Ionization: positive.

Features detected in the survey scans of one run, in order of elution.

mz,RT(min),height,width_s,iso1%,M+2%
471.222,12.02,1.9e1,2,-,-
434.213,12.03,2.1e1,4,-,-
545.345,12.04,3.9e1,4,-,-
113.967,12.04,3.6e1,13,-,-
130.971,12.04,1.4e1,5,-,-
140.997,12.05,2.3e1,6,-,-
904.408,12.05,1.7e1,4,-,-
184.986,12.06,2.8e1,4,-,-
112.966,12.07,1.4e1,3,-,-
436.254,12.08,3.9e1,3,-,-
158.000,12.08,2.0e1,4,-,-
113.020,12.08,1.9e1,9,-,-
677.329,12.08,1.6e1,4,-,-
115.966,12.09,2.5e1,10,-,-
112.520,12.09,1.9e1,15,-,-
278.180,12.11,1.8e1,5,-,-
143.965,12.12,3.3e1,5,-,-
113.016,12.13,2.2e1,12,-,-
518.285,12.13,4.9e1,12,-,-
263.225,12.14,1.3e1,4,-,-
456.263,12.15,1.8e1,6,-,-
337.246,12.15,1.8e1,5,-,-
476.244,12.15,1.6e1,6,-,-
480.278,12.17,6.3e1,8,-,-
184.979,12.17,3.0e1,5,-,-
143.958,12.18,2.4e1,5,-,-
436.252,12.19,2.4e1,4,-,-
339.272,12.20,1.6e1,4,-,-
263.230,12.20,1.5e1,4,-,-
361.219,12.21,2.8e1,4,-,-
295.208,12.21,2.2e1,8,-,-
262.132,12.22,3.0e1,4,-,-
337.253,12.22,1.8e1,11,-,-
184.984,12.23,3.8e1,11,-,-
433.201,12.24,3.5e1,4,-,-
141.956,12.24,2.9e1,6,-,-
112.521,12.24,2.2e1,19,-,-
186.950,12.24,1.8e1,5,-,-
140.996,12.24,2.1e1,4,-,-
295.216,12.24,1.7e1,6,-,-
141.987,12.26,2.2e1,7,-,-
128.953,12.26,1.5e1,14,-,-
142.991,12.29,1.3e1,6,-,-
113.968,12.30,3.2e1,15,-,-
241.879,12.31,1.4e1,6,-,-
261.215,12.31,1.3e1,7,-,-
415.192,12.32,2.3e1,5,-,-
433.209,12.33,2.8e1,12,-,-
335.247,12.34,5.3e1,6,-,-
839.416,12.34,1.9e1,4,-,-
184.979,12.35,3.4e1,3,-,-
100.513,12.36,4.0e1,51,-,-
140.996,12.38,2.7e1,18,-,-
145.955,12.42,1.3e1,4,-,-
839.435,12.43,1.8e1,5,-,-
182.971,12.45,2.9e1,6,-,-
141.982,12.45,2.6e1,4,-,-
128.954,12.45,2.1e1,9,-,-
703.351,12.45,2.0e1,4,-,-
241.881,12.45,1.5e1,7,-,-
141.959,12.46,3.1e1,5,-,-
481.277,12.46,2.1e1,7,-,-
158.002,12.47,2.0e1,5,-,-
355.268,12.47,1.6e1,6,-,-
335.243,12.48,4.2e1,7,-,-
184.984,12.48,4.1e1,11,-,-
113.970,12.49,3.0e1,6,-,-
544.316,12.50,2.0e1,6,-,-
117.956,12.52,1.3e1,5,-,-
139.990,12.54,6.4e1,25,-,-
154.967,12.55,1.5e1,4,-,-
301.126,12.56,4.0e1,6,-,-
149.025,12.57,5.1e1,6,-,-
561.339,12.57,1.4e1,8,-,-
840.416,12.58,1.7e1,9,-,-
158.963,12.59,4.7e1,19,-,-
279.147,12.59,1.3e1,6,-,-
111.523,12.61,4.3e1,36,-,-
165.989,12.61,1.6e1,16,-,-
839.420,12.62,2.4e1,21,-,-
182.963,12.63,2.0e1,8,-,-
115.970,12.63,3.3e1,26,-,-
184.984,12.64,4.2e1,6,-,-
140.990,12.65,2.8e1,7,-,-
156.992,12.65,1.3e1,4,-,-
113.970,12.66,2.6e1,6,-,-
145.955,12.66,2.2e1,9,-,-
433.204,12.66,1.5e1,7,-,-
110.023,12.69,2.9e1,8,-,-
125.979,12.69,1.4e1,4,-,-
115.972,12.70,2.9e1,3,-,-
112.520,12.73,2.2e1,32,-,-
186.970,12.74,2.7e1,3,-,-
622.325,12.74,3.8e1,5,-,-
143.960,12.75,3.7e1,16,-,-
184.983,12.77,4.4e1,8,-,-
140.996,12.78,3.1e1,8,-,-
158.966,12.79,2.8e1,4,-,-
113.967,12.79,2.7e1,10,-,-
128.953,12.79,2.0e1,9,-,-
115.968,12.81,2.9e1,14,-,-
338.265,12.82,2.8e1,3,-,-
101.075,12.84,2.0e1,18,-,-
158.962,12.86,3.3e1,2,-,-
473.246,12.86,2.3e1,5,-,-
491.241,12.88,3.6e1,4,-,-
141.955,12.88,3.0e1,4,-,-
113.970,12.89,2.4e1,9,-,-
141.980,12.90,4.5e1,7,-,-
313.890,12.93,1.4e1,5,-,-
243.870,12.94,2.0e1,5,-,-
186.973,12.95,2.7e1,3,-,-
509.250,12.96,5.4e1,16,-,-
813.372,12.96,1.9e1,6,-,-
165.991,12.96,1.5e1,5,-,-
139.988,12.97,5.7e1,4,-,-
812.389,12.97,3.1e1,7,-,-
856.463,12.98,1.5e1,5,-,-
465.189,12.99,6.8e1,8,-,-
497.274,12.99,5.3e1,8,37,-
464.192,12.99,2.3e1,5,-,-
285.053,12.99,1.9e1,5,-,-
563.349,12.99,1.7e1,4,-,-
391.665,12.99,1.5e1,5,-,-
874.435,13.00,5.0e1,11,-,-
659.312,13.00,5.0e1,4,-,-
689.374,13.00,4.1e1,12,50,-
466.195,13.00,3.5e1,3,-,-
890.470,13.01,5.5e1,9,-,-
712.402,13.01,4.7e1,7,-,-
509.241,13.01,4.6e1,5,-,-
588.313,13.01,1.7e1,5,-,-
137.967,13.01,1.6e1,12,-,-
896.420,13.01,6.7e1,11,-,-
113.966,13.01,2.3e1,5,-,-
840.423,13.01,2.1e1,5,-,-
748.370,13.02,5.5e1,3,-,-
531.237,13.02,4.0e1,4,-,-
141.983,13.02,3.6e1,7,-,-
550.383,13.02,3.3e1,11,-,-
466.688,13.02,2.0e1,10,-,-
186.976,13.03,3.4e1,4,-,-
491.237,13.03,3.3e1,7,-,-
113.968,13.04,3.0e1,5,-,-
839.431,13.04,2.9e1,4,-,-
891.473,13.04,2.6e1,10,-,-
165.984,13.04,1.4e1,3,-,-
659.303,13.06,4.7e1,3,-,-
142.990,13.06,1.6e1,4,-,-
711.411,13.06,7.8e1,7,-,-
115.966,13.06,2.4e1,7,-,-
532.365,13.07,5.5e1,6,-,-
184.984,13.07,4.8e1,6,-,-
693.400,13.07,3.6e1,10,-,-
839.414,13.07,2.8e1,12,-,-
112.521,13.07,2.8e1,10,-,-
243.870,13.07,2.2e1,4,23,-
634.386,13.07,1.3e1,4,-,-
447.203,13.08,2.9e1,3,-,-
110.021,13.08,2.6e1,11,-,-
271.181,13.08,1.7e1,6,-,-
117.961,13.08,1.3e1,7,-,-
392.154,13.09,1.6e1,9,-,-
335.140,13.10,2.5e1,5,-,-
285.164,13.10,1.3e1,4,-,-
186.969,13.11,2.7e1,4,-,-
158.958,13.11,2.7e1,5,-,-
828.315,13.11,1.6e1,4,-,-
770.429,13.11,1.4e1,4,-,-
182.963,13.12,3.1e1,6,-,-
113.018,13.12,3.1e1,55,-,-
563.344,13.12,2.6e1,3,-,-
423.240,13.12,1.9e1,4,-,-
241.873,13.12,1.4e1,5,-,-
261.214,13.12,3.3e1,3,-,-
335.244,13.13,4.9e1,7,-,-
743.418,13.13,4.3e1,14,-,-
763.361,13.13,2.4e1,4,-,-
269.165,13.14,1.8e1,4,-,-
100.015,13.14,1.6e1,5,-,-
926.328,13.14,1.5e1,3,-,-
112.519,13.16,2.7e1,8,-,-
458.200,13.16,2.1e1,4,-,-
336.255,13.16,1.5e1,4,-,-
839.418,13.17,3.0e1,8,-,-
243.875,13.18,2.6e1,5,-,-
101.077,13.19,1.6e1,4,-,-
261.216,13.20,3.1e1,4,-,-
145.961,13.20,1.8e1,7,-,-
245.216,13.20,1.4e1,3,-,-
140.995,13.21,3.8e1,8,-,-
339.262,13.21,2.3e1,5,-,-
115.969,13.22,3.3e1,20,-,-
870.425,13.22,2.4e1,5,-,-
897.344,13.23,1.3e1,4,-,-
113.966,13.23,2.3e1,11,-,-
763.356,13.23,1.7e1,7,-,-
758.390,13.23,1.3e1,5,-,-
182.967,13.24,3.3e1,6,-,-
223.980,13.24,2.6e1,8,-,-
